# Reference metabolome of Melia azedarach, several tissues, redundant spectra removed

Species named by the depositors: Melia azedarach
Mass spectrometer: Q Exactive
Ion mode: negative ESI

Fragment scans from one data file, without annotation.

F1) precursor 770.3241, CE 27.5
61.9883	100

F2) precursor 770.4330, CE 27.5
61.9883	100

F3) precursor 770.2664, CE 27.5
61.9883	100

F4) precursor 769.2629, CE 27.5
61.9883	100
147.0452	72
148.0477	26
59.0137	22
621.2574	9
571.2180	8
71.0075	7
149.0508	6
289.1789	6
171.1017	6

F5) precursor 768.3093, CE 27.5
61.9883	100
59.0138	3

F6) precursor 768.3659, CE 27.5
61.9883	100

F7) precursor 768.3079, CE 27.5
61.9883	100
705.3133	3

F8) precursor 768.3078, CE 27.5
61.9883	100
705.3127	2

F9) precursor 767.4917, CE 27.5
88.9881	100
289.1115	23
96.9601	21
60.9931	16
290.1150	6
291.1082	6
89.0245	4
98.9559	3
59.0138	3

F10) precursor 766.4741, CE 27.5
61.9883	100
80.9651	2

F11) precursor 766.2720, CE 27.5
61.9883	100
88.9880	16
89.0244	3
60.9930	3

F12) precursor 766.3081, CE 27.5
61.9883	100
59.0138	2

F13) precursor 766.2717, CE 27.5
61.9883	100
88.9881	14
60.9931	3
89.0244	3

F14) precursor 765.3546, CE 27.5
88.9881	100
61.9883	37
60.9931	17
89.0244	17
88.0041	5
59.0138	3

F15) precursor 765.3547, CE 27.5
88.9881	100
61.9883	85
89.0244	19
60.9931	19
147.0452	6
88.0041	4
59.0138	3

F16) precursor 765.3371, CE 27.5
289.1114	100
96.9601	67
290.1148	8
79.9573	4

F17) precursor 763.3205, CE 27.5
289.1114	100
96.9601	76
290.1147	11
291.1085	5
79.9573	5
98.9559	3
59.0139	2
719.2764	2

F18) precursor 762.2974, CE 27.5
61.9883	100

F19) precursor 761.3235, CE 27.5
193.0504	100
134.0374	40
178.0271	28
355.1031	26
149.0608	15
137.0245	7
194.0538	5
59.0138	3
356.1069	3
139.0402	2

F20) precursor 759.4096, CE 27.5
61.9882	100
277.2162	46
209.1179	43
78.9591	36
253.2178	31
68.9959	29
112.9856	25
759.3984	24
227.1284	19
428.3811	14

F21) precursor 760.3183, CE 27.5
61.9883	100
59.0138	4

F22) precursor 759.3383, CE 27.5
59.0138	100
61.9883	6
68.9957	6
112.9857	5

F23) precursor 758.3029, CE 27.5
61.9883	100

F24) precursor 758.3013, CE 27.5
61.9883	100

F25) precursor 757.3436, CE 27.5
665.2963	100
61.9883	88
59.0138	38
147.0452	38
666.2997	23
697.3219	15
503.2440	9
184.0528	5
209.1181	5
121.0295	4

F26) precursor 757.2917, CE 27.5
193.0504	100
134.0374	49
178.0271	18
149.0608	18
355.1031	14
191.0561	6
194.0539	5
239.1290	4
137.0245	4
153.0920	3

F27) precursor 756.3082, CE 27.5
61.9883	100

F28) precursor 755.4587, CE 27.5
209.1181	100
277.2170	60
61.9883	11
227.1287	11
253.0924	8
210.1214	7
278.2203	6
83.0504	3
71.0139	3
78.9589	3

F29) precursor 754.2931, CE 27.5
61.9883	100
59.0138	9
691.2963	8
633.2913	7
209.1183	5
71.0138	5
99.0451	4
631.2752	3
651.3951	3
101.0244	2

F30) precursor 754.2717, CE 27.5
61.9883	100
59.0138	5
619.2903	3
85.0295	2
147.0453	2
121.0297	2

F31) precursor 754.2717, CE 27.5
61.9883	100
147.0453	4
691.2750	2
59.0138	2

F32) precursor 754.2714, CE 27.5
61.9883	100
147.0452	23
691.2752	9
59.0138	8
209.1182	6
121.0296	5
309.2071	2
692.2804	2
227.1284	2

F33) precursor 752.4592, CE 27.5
61.9883	100
69.2089	3

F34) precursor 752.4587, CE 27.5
61.9883	100

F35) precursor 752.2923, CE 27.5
61.9883	100

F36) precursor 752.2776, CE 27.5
61.9883	100

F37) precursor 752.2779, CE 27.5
61.9883	100
59.0138	6
209.1184	3
553.2441	3
71.0138	2
469.2223	2

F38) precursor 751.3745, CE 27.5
75.0087	100
61.9883	34
147.0451	19
397.1348	6
688.3192	3
99.0454	3
193.0506	3
59.0138	3
71.0137	3
72.9931	3

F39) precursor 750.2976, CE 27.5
61.9883	100
623.2498	3
59.0138	3

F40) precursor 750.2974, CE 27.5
61.9883	100

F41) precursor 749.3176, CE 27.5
59.0138	100
121.0296	3

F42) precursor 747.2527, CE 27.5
59.0138	100
614.2017	75
747.2517	64
615.2034	19
526.1495	12
646.1931	10
512.1328	10
61.9883	6
687.2245	5
601.1950	5

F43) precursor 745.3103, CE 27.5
289.1114	100
96.9601	71
290.1147	8
79.9573	5

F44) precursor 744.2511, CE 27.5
61.9883	100

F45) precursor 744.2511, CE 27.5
61.9883	100

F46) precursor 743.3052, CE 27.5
61.9883	100
59.0137	5
88.9883	2

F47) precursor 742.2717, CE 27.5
61.9883	100
59.0138	4

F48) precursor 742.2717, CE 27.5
61.9883	100

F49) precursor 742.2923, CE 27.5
61.9883	100

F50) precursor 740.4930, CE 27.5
61.9883	100
740.4933	2

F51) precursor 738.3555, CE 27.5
61.9883	100

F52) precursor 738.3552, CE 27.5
61.9883	100
121.0296	3

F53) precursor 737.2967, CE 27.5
61.9883	100
121.0296	52
737.2971	22
147.0452	14
661.2800	12
693.3058	10
161.0607	7
59.0138	6
398.1382	5
397.1351	5

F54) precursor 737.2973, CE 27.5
121.0295	100
737.2963	45
147.0452	36
661.2800	23
61.9883	19
693.3054	19
161.0606	10
211.1334	8
59.0138	8
277.2170	7

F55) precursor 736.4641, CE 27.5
61.9883	100

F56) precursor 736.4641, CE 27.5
61.9883	100

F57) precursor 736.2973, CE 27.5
61.9883	100

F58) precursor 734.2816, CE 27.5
61.9883	100

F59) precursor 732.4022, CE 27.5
61.9883	100

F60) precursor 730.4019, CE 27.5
61.9883	100

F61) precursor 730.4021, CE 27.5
61.9883	100

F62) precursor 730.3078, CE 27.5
61.9883	100

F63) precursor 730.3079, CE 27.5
61.9883	100

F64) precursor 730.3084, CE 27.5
61.9883	100
99.0452	17
667.3121	14
144.0667	4
668.3154	4
591.2943	3
147.0452	2

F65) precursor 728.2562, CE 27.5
61.9883	100
59.0138	8
99.0452	5
510.2573	3
592.2987	3
509.2544	2

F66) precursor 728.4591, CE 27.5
61.9883	100

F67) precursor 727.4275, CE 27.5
277.2172	100
171.1027	90
59.0138	19
278.2206	8
253.0928	7
172.1061	4
235.0820	3
71.0137	2
89.0243	2

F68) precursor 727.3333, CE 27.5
59.0138	100
99.0453	2

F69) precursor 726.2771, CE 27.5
61.9883	100
99.0453	5
59.0138	4
709.3212	4
121.0295	4
147.0453	3
663.2804	3

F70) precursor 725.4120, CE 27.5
185.1181	100
725.4111	94
277.2170	37
61.9883	19
59.0137	7
186.1223	5
71.0138	5
253.0925	4
278.2204	4
167.1073	4

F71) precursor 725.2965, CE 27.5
59.0138	100
61.9883	12
121.0296	4
541.2795	2
99.0452	2

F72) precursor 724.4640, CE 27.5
61.9883	100

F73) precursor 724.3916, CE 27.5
61.9883	100

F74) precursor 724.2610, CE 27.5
61.9883	100
121.0296	4
59.0138	3

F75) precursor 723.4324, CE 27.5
209.1182	100
277.2171	75
227.1287	12
253.0929	9
278.2206	7
210.1216	5
83.0502	4
59.0138	4
163.1129	4
71.0138	3

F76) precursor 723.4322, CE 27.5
209.1181	100
277.2170	53
227.1287	12
253.0927	8
210.1215	6
278.2205	5
83.0502	4
163.1127	3
59.0138	3
71.0138	2

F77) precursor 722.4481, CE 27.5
61.9883	100

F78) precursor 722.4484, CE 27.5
61.9883	100

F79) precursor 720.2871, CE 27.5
61.9883	100
59.0138	4
121.0296	3

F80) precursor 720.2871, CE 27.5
61.9883	100
688.3263	4
197.1182	3

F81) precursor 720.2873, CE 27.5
61.9883	100
59.0138	2
147.0452	2
121.0296	2

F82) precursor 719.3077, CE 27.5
59.0138	100
61.9883	54
513.1635	5
572.1789	4

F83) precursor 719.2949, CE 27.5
289.1114	100
96.9601	79
290.1147	8
79.9573	5

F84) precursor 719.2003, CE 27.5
116.9286	100
96.9601	43
99.9258	40
719.2004	35
61.9883	29
98.9559	21
115.9207	18
59.0138	10
675.2114	5
117.9288	5

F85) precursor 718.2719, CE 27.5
61.9883	100
88.9881	4

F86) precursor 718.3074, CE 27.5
61.9883	100
59.0138	22
101.0607	4
60.0171	3
147.0450	2
61.0180	2

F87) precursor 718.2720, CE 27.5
61.9883	100
88.9881	2

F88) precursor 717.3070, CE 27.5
147.0452	100
717.3065	49
61.9883	6
148.0484	5
59.0138	3
119.0504	2

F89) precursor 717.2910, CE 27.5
59.0138	100
72.9931	3

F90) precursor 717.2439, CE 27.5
289.1113	100
96.9601	77
290.1146	6
79.9572	5

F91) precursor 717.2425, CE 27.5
96.9601	100
79.9574	4

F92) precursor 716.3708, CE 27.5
61.9883	100

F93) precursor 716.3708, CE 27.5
61.9883	100

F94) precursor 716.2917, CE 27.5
61.9883	100

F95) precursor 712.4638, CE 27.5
61.9883	100

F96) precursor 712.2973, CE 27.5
61.9883	100

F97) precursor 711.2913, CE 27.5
289.1115	100
96.9601	78
290.1151	7
79.9573	5
59.0138	4

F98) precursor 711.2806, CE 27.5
121.0296	100
281.0820	38
61.9883	28
711.2810	24
667.2905	15
635.2648	11
211.1339	11
147.0452	9
59.0138	5
629.2739	5

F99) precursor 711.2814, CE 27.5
121.0295	100
61.9883	47
711.2786	21
635.2650	13
667.2911	12
122.0329	3
636.2691	3
59.0138	3
668.3004	3
147.0451	2

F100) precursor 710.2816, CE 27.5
61.9883	100

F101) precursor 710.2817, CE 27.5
61.9883	100
59.0138	2

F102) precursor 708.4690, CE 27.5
61.9883	100

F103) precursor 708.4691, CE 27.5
61.9883	100

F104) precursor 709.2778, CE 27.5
59.0138	100
61.9883	92
121.0295	27
279.2330	15
197.1175	15
709.2724	14
78.9587	13
96.9602	12
187.9411	11
150.8784	11

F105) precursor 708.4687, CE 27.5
61.9883	100
80.9651	12
225.0069	3
79.9573	2
94.9808	2
164.9860	2

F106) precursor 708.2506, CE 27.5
61.9883	100
59.0138	2
121.0296	2

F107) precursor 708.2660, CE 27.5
61.9883	100

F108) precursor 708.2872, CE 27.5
61.9883	100
59.0138	3

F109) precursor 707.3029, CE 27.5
121.0296	100
59.0138	74
61.9883	9
78.9588	5
152.9958	3
122.0327	3
75.0088	2

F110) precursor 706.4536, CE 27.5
61.9883	100

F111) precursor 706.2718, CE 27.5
61.9883	100

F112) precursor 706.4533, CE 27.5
61.9883	100

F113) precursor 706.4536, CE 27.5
61.9883	100

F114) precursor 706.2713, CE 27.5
61.9883	100
59.0138	3
643.2761	3

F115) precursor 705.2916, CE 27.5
59.0138	100
121.0296	30
559.2328	2

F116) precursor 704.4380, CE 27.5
61.9883	100
69.1628	2

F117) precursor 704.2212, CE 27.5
61.9883	100
59.0138	2

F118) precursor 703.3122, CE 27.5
59.0138	100
561.2488	20
121.0295	12
562.2534	3
